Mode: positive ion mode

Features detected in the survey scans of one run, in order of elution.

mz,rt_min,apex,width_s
799.511,15.52,4.2e1,11
651.650,15.52,4.0e1,5
428.417,15.52,3.4e1,9
542.439,15.53,1.1e2,10
492.442,15.53,1.1e2,3
553.541,15.53,7.4e1,6
421.342,15.53,6.7e1,10
476.402,15.53,6.4e1,6
674.636,15.53,5.3e1,14
217.104,15.53,3.4e1,4
708.620,15.53,3.4e1,6
794.561,15.53,1.1e2,14
632.594,15.53,8.6e1,24
581.556,15.53,7.0e1,5
513.510,15.53,5.4e1,3
439.389,15.53,5.3e1,5
663.451,15.53,5.2e1,4
678.667,15.53,4.6e1,5
698.607,15.53,4.4e1,7
744.555,15.53,4.3e1,9
704.527,15.53,3.8e1,6
597.608,15.53,3.7e1,9
556.571,15.53,3.7e1,7
195.125,15.53,3.3e1,12
608.592,15.54,1.0e2,21
561.500,15.54,8.5e1,16
465.404,15.54,7.6e1,5
463.391,15.54,6.2e1,6
499.393,15.54,5.5e1,6
453.405,15.54,5.1e1,9
555.555,15.54,4.3e1,6
457.346,15.54,4.3e1,11
499.502,15.54,3.6e1,3
586.507,15.55,1.2e2,7
464.412,15.55,6.2e1,6
460.375,15.55,4.4e1,8
779.511,15.55,4.1e1,9
658.501,15.56,1.2e2,25
554.437,15.56,5.8e1,4
436.368,15.56,5.4e1,3
633.588,15.56,4.0e1,4
582.575,15.57,7.2e1,4
379.303,15.57,6.0e1,5
450.396,15.57,5.3e1,4
286.910,15.57,5.1e1,4
351.266,15.57,4.1e1,5
485.486,15.57,3.9e1,11
631.592,15.57,3.8e1,5
615.501,15.58,1.2e2,10
523.492,15.58,1.0e2,5
568.563,15.58,9.5e1,22
539.525,15.58,9.2e1,21
530.460,15.58,9.2e1,3
545.458,15.58,7.4e1,5
557.465,15.58,7.2e1,5
487.359,15.58,6.9e1,6
569.575,15.58,3.8e1,4
377.309,15.58,3.7e1,3
649.631,15.58,3.7e1,3
540.540,15.58,1.2e2,8
533.472,15.58,8.6e1,12
396.334,15.58,8.3e1,4
505.439,15.58,7.9e1,15
441.345,15.58,7.5e1,5
453.396,15.58,6.4e1,5
488.400,15.58,5.7e1,6
494.809,15.58,4.8e1,10
707.478,15.58,4.4e1,4
313.241,15.58,3.9e1,3
395.337,15.58,3.2e1,4
715.180,15.58,3.2e1,6
537.505,15.59,1.1e2,10
624.628,15.59,8.0e1,5
646.616,15.59,7.9e1,3
778.524,15.59,7.0e1,6
599.507,15.59,5.8e1,6
527.529,15.59,4.8e1,10
141.960,15.59,4.7e1,4
768.552,15.59,4.4e1,8
637.633,15.59,4.4e1,5
583.570,15.59,3.8e1,6
678.250,15.59,3.7e1,12
611.605,15.59,3.4e1,5
760.568,15.59,3.4e1,5
591.528,15.60,1.0e2,4
470.460,15.60,7.5e1,13
488.409,15.60,5.7e1,11
419.325,15.60,3.6e1,7
518.459,15.61,1.1e2,45
596.602,15.61,8.5e1,5
513.415,15.61,6.5e1,10
450.387,15.61,5.7e1,7
476.414,15.61,5.3e1,2
644.477,15.61,5.1e1,4
514.413,15.61,5.1e1,4
397.334,15.61,4.8e1,11
633.601,15.61,4.5e1,3
407.328,15.61,4.4e1,5
471.352,15.61,4.2e1,3
618.433,15.61,3.5e1,6
486.505,15.61,3.3e1,3
526.520,15.62,1.2e2,15
243.885,15.62,1.2e2,18
642.541,15.62,9.9e1,5
610.601,15.62,9.0e1,10
380.324,15.62,6.6e1,6
439.380,15.62,5.5e1,7
336.299,15.62,3.8e1,3
393.316,15.62,3.6e1,6
509.471,15.63,1.0e2,5
622.604,15.63,9.8e1,9
438.380,15.63,9.4e1,7
519.457,15.63,8.2e1,10
582.582,15.63,8.1e1,3
483.449,15.63,8.0e1,3
335.277,15.63,7.8e1,24
517.432,15.63,6.8e1,5
465.400,15.63,6.7e1,4
500.410,15.63,5.6e1,11
779.528,15.63,4.9e1,6
514.520,15.63,4.0e1,5
617.463,15.63,4.0e1,6
588.535,15.64,1.2e2,28
544.469,15.64,1.0e2,17
545.469,15.64,8.3e1,3
603.546,15.64,7.9e1,21
487.371,15.64,7.8e1,4
245.881,15.64,6.9e1,25
422.361,15.64,6.6e1,7
554.444,15.64,6.2e1,15
778.518,15.64,5.9e1,9
341.283,15.64,3.2e1,5
556.451,15.64,1.1e2,8
529.423,15.64,9.3e1,14
585.484,15.64,6.1e1,6
615.559,15.64,4.1e1,3
165.990,15.64,3.4e1,5
366.319,15.65,9.0e1,28
595.576,15.65,6.0e1,3
384.340,15.65,5.3e1,8
408.352,15.65,4.8e1,5
471.358,15.65,4.7e1,5
406.327,15.65,4.3e1,8
751.501,15.65,3.9e1,4
551.521,15.66,1.2e2,24
455.416,15.66,6.9e1,4
621.599,15.66,6.4e1,4
384.347,15.66,5.7e1,5
658.609,15.66,5.3e1,5
663.631,15.66,4.9e1,5
448.375,15.66,4.8e1,3
102.086,15.66,4.6e1,7
514.418,15.66,4.4e1,4
678.668,15.66,4.0e1,4
458.345,15.66,3.3e1,5
577.538,15.67,8.8e1,15
495.456,15.67,7.8e1,5
543.441,15.67,7.1e1,6
481.433,15.67,6.8e1,4
635.598,15.67,6.5e1,7
415.296,15.67,5.1e1,13
282.275,15.67,4.8e1,4
286.906,15.67,4.6e1,12
686.524,15.67,3.9e1,5
172.987,15.67,3.5e1,19
594.586,15.68,1.2e2,7
539.518,15.68,9.3e1,5
636.623,15.68,8.6e1,16
644.597,15.68,6.8e1,18
503.420,15.68,6.7e1,9
557.450,15.68,6.7e1,4
459.344,15.68,6.6e1,7
533.359,15.68,4.8e1,11
444.340,15.68,4.2e1,8
619.425,15.68,4.2e1,7
791.568,15.68,3.4e1,6
542.428,15.69,1.1e2,8
587.514,15.69,8.1e1,9
456.442,15.69,5.7e1,19
434.354,15.69,3.5e1,6
486.762,15.69,3.4e1,4
571.473,15.69,1.1e2,7
547.491,15.69,9.4e1,10
511.493,15.69,9.1e1,25
504.442,15.69,9.1e1,13
553.544,15.69,7.9e1,6
436.374,15.69,6.6e1,8
282.281,15.69,4.8e1,4
394.343,15.69,3.6e1,4
521.473,15.70,9.7e1,17
582.587,15.70,8.1e1,3
449.370,15.70,6.7e1,11
451.388,15.70,6.0e1,5
555.560,15.70,5.9e1,10
142.991,15.70,5.8e1,4
363.269,15.70,4.2e1,3
500.506,15.70,3.5e1,6
351.265,15.70,3.2e1,2
558.485,15.71,1.1e2,14
186.982,15.71,1.1e2,16
